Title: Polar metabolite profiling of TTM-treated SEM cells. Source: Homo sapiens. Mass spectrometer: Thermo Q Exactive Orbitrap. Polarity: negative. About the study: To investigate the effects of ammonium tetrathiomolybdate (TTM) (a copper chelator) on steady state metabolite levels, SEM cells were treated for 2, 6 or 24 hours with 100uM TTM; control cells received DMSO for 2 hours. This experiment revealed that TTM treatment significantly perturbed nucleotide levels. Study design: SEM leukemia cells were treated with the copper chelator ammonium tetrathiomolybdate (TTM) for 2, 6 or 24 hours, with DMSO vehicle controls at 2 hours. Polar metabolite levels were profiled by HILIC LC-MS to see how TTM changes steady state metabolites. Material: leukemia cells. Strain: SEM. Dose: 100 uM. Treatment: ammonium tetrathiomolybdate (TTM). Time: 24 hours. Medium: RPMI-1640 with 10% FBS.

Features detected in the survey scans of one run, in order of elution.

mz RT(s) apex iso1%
840.542 94 2.3e5 -
91.731 94 2.0e5 -
180.012 95 2.0e6 -
309.170 95 1.6e6 24
101.060 95 1.1e6 -
506.977 95 9.3e5 -
168.966 95 9.1e5 -
185.968 95 8.4e5 -
195.138 95 8.3e5 -
382.997 95 7.7e5 -
301.129 95 6.4e5 -
225.149 95 4.7e5 -
316.010 95 3.3e5 -
297.243 95 2.6e5 -
478.292 95 2.6e5 -
134.894 95 2.4e5 -
393.021 96 1.3e6 22
109.040 96 5.5e5 -
241.144 96 4.7e5 -
241.217 96 4.6e5 -
91.030 96 4.1e5 -
96.009 96 3.8e5 -
277.144 96 2.9e5 -
325.165 96 2.6e5 -
213.186 96 2.4e5 -
779.566 96 2.1e5 -
548.964 97 3.3e6 -
267.159 97 2.5e6 17
265.143 97 2.2e6 16
274.002 97 9.9e5 -
317.160 97 8.7e5 -
287.149 97 6.5e5 -
221.154 97 6.0e5 -
318.997 97 4.9e5 -
237.149 97 4.9e5 -
285.134 97 4.4e5 -
500.277 97 3.7e5 -
251.482 97 2.9e5 -
323.149 97 2.8e5 -
765.573 97 2.8e5 -
327.144 97 2.7e5 -
225.009 97 2.4e5 -
777.564 97 2.2e5 -
283.154 98 2.7e6 20
269.139 98 1.7e6 14
550.961 98 1.6e6 -
301.165 98 9.5e5 -
226.008 98 6.8e5 -
185.154 98 3.9e5 -
235.121 98 2.6e5 -
700.500 98 2.5e5 -
269.175 98 2.2e5 -
363.181 98 2.1e5 -
299.149 100 1.5e6 -
255.159 100 1.2e6 18
239.128 100 8.4e5 -
253.144 100 8.1e5 -
135.030 100 7.0e5 -
456.973 100 6.6e5 -
352.980 100 6.1e5 -
239.165 100 5.1e5 -
199.133 100 4.9e5 -
416.946 100 4.9e5 -
87.008 100 4.5e5 -
528.271 100 4.1e5 -
227.128 100 4.0e5 -
255.123 100 3.4e5 -
850.610 100 3.3e5 -
673.484 100 3.1e5 -
85.004 100 2.8e5 -
376.972 100 2.7e5 -
251.128 100 2.6e5 -
172.142 100 2.1e5 -
616.472 100 2.0e5 -
490.015 100 2.0e5 -
848.605 101 1.8e6 -
273.134 101 3.1e5 -
861.614 101 3.1e5 -
131.071 101 2.6e5 -
258.007 102 7.5e5 -
297.134 102 7.0e5 -
315.144 102 5.9e5 -
223.170 102 5.6e5 -
806.593 102 4.3e5 -
498.288 102 3.2e5 -
582.340 102 2.8e5 -
773.535 102 2.6e5 -
215.128 102 2.4e5 -
875.622 102 2.1e5 -
157.123 103 3.2e6 -
211.133 103 8.4e5 -
209.154 103 7.0e5 -
281.139 103 4.9e5 -
515.990 103 2.8e5 -
181.087 103 2.7e5 -
271.154 103 2.6e5 -
269.102 103 2.5e5 -
332.983 103 2.5e5 -
197.118 103 2.5e5 -
864.571 103 2.3e5 -
283.118 103 2.2e5 -
295.154 103 2.2e5 -
167.057 103 2.0e5 -
285.170 104 3.9e5 -
233.154 104 2.9e5 -
365.197 104 2.4e5 -
192.048 105 3.2e6 -
333.091 105 2.7e6 18
165.040 105 1.9e6 -
171.139 105 1.5e6 -
143.915 105 3.4e5 -
757.097 105 3.0e5 -
313.129 105 2.3e5 -
349.202 105 2.1e5 -
153.092 107 8.6e5 -
728.561 107 3.2e5 63
166.040 107 2.8e5 -
790.543 107 2.5e5 -
271.118 107 2.2e5 -
209.118 107 2.2e5 -
227.165 107 2.2e5 -
185.081 108 8.3e5 -
744.556 108 7.2e5 -
235.170 108 2.7e5 -
289.101 109 7.5e5 -
226.013 109 6.0e5 -
149.009 109 2.2e5 -
150.014 109 2.2e5 -
832.608 109 2.2e5 -
229.958 110 3.0e5 -
283.191 110 2.5e5 -
551.954 111 3.8e5 -
158.126 111 3.4e5 -
458.968 111 3.0e5 -
747.038 111 2.4e5 -
505.969 111 2.4e5 -
248.079 111 2.3e5 -
253.217 111 2.1e5 -
303.145 111 1.9e5 -
349.977 112 4.9e5 -
874.619 112 4.6e5 -
155.107 112 3.2e5 -
153.990 112 2.9e5 -
378.966 112 2.7e5 -
332.974 112 2.4e5 -
214.009 112 2.4e5 -
226.181 112 2.3e5 -
639.899 113 5.9e5 -
241.108 113 4.6e5 -
243.087 113 3.4e5 -
221.081 113 2.7e5 -
233.154 113 2.7e5 -
73.029 113 2.6e5 -
273.477 115 2.0e5 -
137.940 116 4.9e5 -
239.140 116 3.8e5 -
598.958 116 2.3e5 -
281.150 116 2.2e5 -
185.118 116 2.2e5 -
172.957 117 9.5e5 -
503.972 117 4.4e5 -
457.976 117 2.0e5 -
597.963 118 2.9e5 -
227.092 120 1.4e6 -
135.945 120 1.3e6 -
211.097 120 5.9e5 -
354.961 120 4.8e5 22
193.052 120 3.2e5 -
591.942 120 2.5e5 -
232.924 120 2.0e5 -
117.928 120 1.9e5 -
143.107 122 1.7e6 -
194.905 122 1.6e6 -
596.961 122 1.0e6 -
212.012 122 6.7e5 -
323.034 122 5.3e5 -
165.092 122 5.2e5 -
167.107 122 4.8e5 -
458.056 122 3.2e5 -
344.026 122 2.7e5 -
257.981 122 2.2e5 -
238.108 122 2.1e5 -
242.176 123 1.3e6 15
279.044 123 1.2e6 15
221.045 125 8.7e5 -
203.092 125 5.4e5 -
195.905 125 2.6e5 -
199.993 125 2.5e5 -
197.081 125 2.1e5 -
235.121 125 2.0e5 -
457.052 126 1.2e6 -
393.980 126 6.7e5 -
209.009 126 5.4e5 -
272.882 126 4.9e5 -
209.045 126 4.4e5 -
413.063 126 3.1e5 -
182.037 126 2.6e5 -
261.097 126 2.4e5 -
238.127 126 2.3e5 -
250.144 126 2.0e5 -
195.029 127 2.9e6 10
197.996 127 7.0e5 -
201.113 127 5.0e5 -
245.102 127 2.9e5 -
517.988 127 2.0e5 -
120.999 129 3.3e6 -
129.092 129 1.5e6 10
312.054 129 5.1e5 -
561.969 129 3.7e5 -
295.898 129 3.5e5 -
213.113 132 3.7e5 -
147.020 133 2.4e6 -
299.040 133 1.2e6 14
106.041 133 8.4e5 -
199.097 133 3.3e5 -
122.007 134 2.4e6 -
529.996 134 4.6e5 -
297.025 134 4.6e5 -
212.020 134 4.4e5 -
175.097 134 3.2e5 -
153.022 134 2.3e5 -
261.061 134 2.0e5 -
215.092 134 1.9e5 -
171.102 136 1.2e6 -
187.097 136 8.5e5 -
334.050 136 4.0e5 -
183.102 136 4.0e5 -
443.037 136 2.3e5 -
115.076 137 2.5e6 8
182.045 137 1.3e6 15
125.987 137 1.2e6 -
246.034 137 6.5e5 -
128.992 137 5.9e5 -
127.985 137 5.0e5 -
231.087 137 2.6e5 -
197.012 138 6.6e5 -
199.009 138 3.0e5 -
668.967 138 1.9e5 -
126.995 139 1.7e6 -
143.979 139 5.3e5 -
167.048 139 5.0e5 -
125.097 139 2.9e5 -
173.018 139 2.0e5 -
239.055 140 1.9e6 13
141.982 140 1.5e6 -
169.087 140 5.8e5 -
155.071 140 4.3e5 -
154.063 140 2.0e5 -
152.035 141 1.5e6 -
129.055 141 1.3e6 8
116.907 141 1.3e6 -
196.025 141 8.9e5 -
178.999 141 4.4e5 -
199.061 141 3.7e5 -
71.890 141 3.4e5 -
193.025 141 2.0e5 -
71.888 141 2.0e5 -
421.016 141 2.0e5 -
140.035 142 7.0e5 -
320.034 142 3.3e5 -
149.000 142 3.1e5 -
149.993 142 2.8e5 -
106.041 144 1.1e6 -
118.904 144 9.4e5 -
83.025 144 5.5e5 -
160.896 144 3.9e5 -
232.023 144 2.0e5 -
490.880 145 7.4e5 33
172.025 145 5.9e5 -
162.894 145 3.6e5 -
349.977 145 2.7e5 -
180.066 145 2.3e5 -
169.014 146 9.5e5 -
329.051 146 9.1e5 -
151.040 146 6.5e5 -
242.066 146 6.0e5 -
225.076 146 6.0e5 -
192.030 146 5.4e5 -
208.025 146 4.7e5 -
237.040 146 3.7e5 -
195.066 146 3.6e5 -
120.901 146 3.6e5 -
456.973 146 3.2e5 -
325.165 146 2.4e5 -
306.966 146 2.4e5 -
435.032 146 2.3e5 -
123.010 146 2.1e5 -
198.040 146 2.0e5 -
131.071 147 1.0e6 -
369.046 147 3.6e5 -
148.987 147 2.7e5 -
350.984 147 2.1e5 -
482.348 151 2.1e5 -
455.320 151 2.0e5 -
389.986 151 2.0e5 -
91.022 153 2.0e6 -
129.019 153 1.2e6 -
192.066 153 5.3e5 -
240.051 154 1.7e6 -
215.019 154 1.3e6 -
261.936 154 1.1e6 -
364.060 154 7.8e5 20
322.907 154 7.0e5 -
172.991 154 3.0e5 -
307.959 154 3.0e5 -
128.010 154 2.8e5 -
213.076 154 2.6e5 -
156.001 154 2.4e5 -
336.898 154 2.0e5 -
396.947 155 1.1e6 -
126.011 155 9.9e5 -
284.023 155 5.1e5 -
178.981 155 2.9e5 -
371.060 155 2.4e5 -
454.317 156 6.4e5 -
148.988 156 3.1e5 -
171.066 156 2.9e5 -
161.989 158 2.3e6 -
83.014 158 1.7e6 -
407.001 158 1.3e6 -
224.977 158 1.1e6 -
106.041 158 7.1e5 -
186.040 158 6.7e5 -
258.920 158 4.7e5 -
198.954 158 4.3e5 -
327.035 158 4.2e5 -
85.029 158 3.4e5 -
143.071 158 3.4e5 -
448.965 159 1.5e6 -
245.066 159 9.0e5 -
219.041 159 5.9e5 -
198.012 159 3.5e5 -
311.040 159 3.4e5 -
742.953 159 2.9e5 -
508.012 159 2.1e5 -
209.009 160 3.4e6 10
147.056 160 2.3e6 9
468.952 160 9.9e5 20
207.029 160 7.0e5 -
122.024 160 5.0e5 -
225.003 160 3.6e5 -
148.023 161 3.3e5 -
139.023 161 2.8e5 -
148.989 161 2.6e5 -
165.055 161 2.1e5 -
135.045 161 1.9e5 -
220.018 162 2.2e6 -
195.003 162 1.1e6 -
136.040 162 8.3e5 -
297.025 162 5.9e5 -
242.038 162 2.5e5 -
190.054 162 2.2e5 -
162.992 162 2.2e5 -
397.947 163 4.0e5 -
408.004 163 2.3e5 -
449.969 165 2.9e5 -
147.020 166 3.5e6 -
150.989 166 2.3e6 -
194.045 166 2.3e6 8
194.011 166 2.3e6 -
223.985 166 2.1e6 -
241.035 166 1.8e6 -
255.050 166 1.4e6 -
261.061 166 8.8e5 -
105.019 166 8.6e5 -
226.072 166 8.5e5 -
201.040 166 4.5e5 -
179.988 166 4.3e5 -
232.924 166 4.1e5 -
154.947 166 4.0e5 -
149.000 166 3.9e5 -
418.034 166 3.8e5 -
151.997 166 3.7e5 -
252.051 166 3.6e5 -
148.988 166 3.6e5 -
159.029 166 2.8e5 -
291.072 166 2.7e5 -
254.030 166 2.6e5 -
264.051 166 2.4e5 -
174.997 166 1.9e5 -
165.019 167 2.7e6 -
270.061 167 2.5e6 12
136.994 167 1.9e6 -
359.001 167 1.1e6 17
211.024 167 8.6e5 -
141.019 167 7.0e5 -
178.983 167 6.0e5 -
180.030 167 5.4e5 -
238.035 167 4.6e5 -
366.969 167 3.6e5 -
149.993 167 3.4e5 -
150.056 167 3.4e5 -
178.014 167 2.7e5 -
138.056 167 2.7e5 -
208.061 167 2.5e5 -
266.066 167 2.5e5 -
179.002 167 2.3e5 -
280.046 167 2.3e5 -
162.039 167 2.1e5 -
182.045 168 2.9e6 11
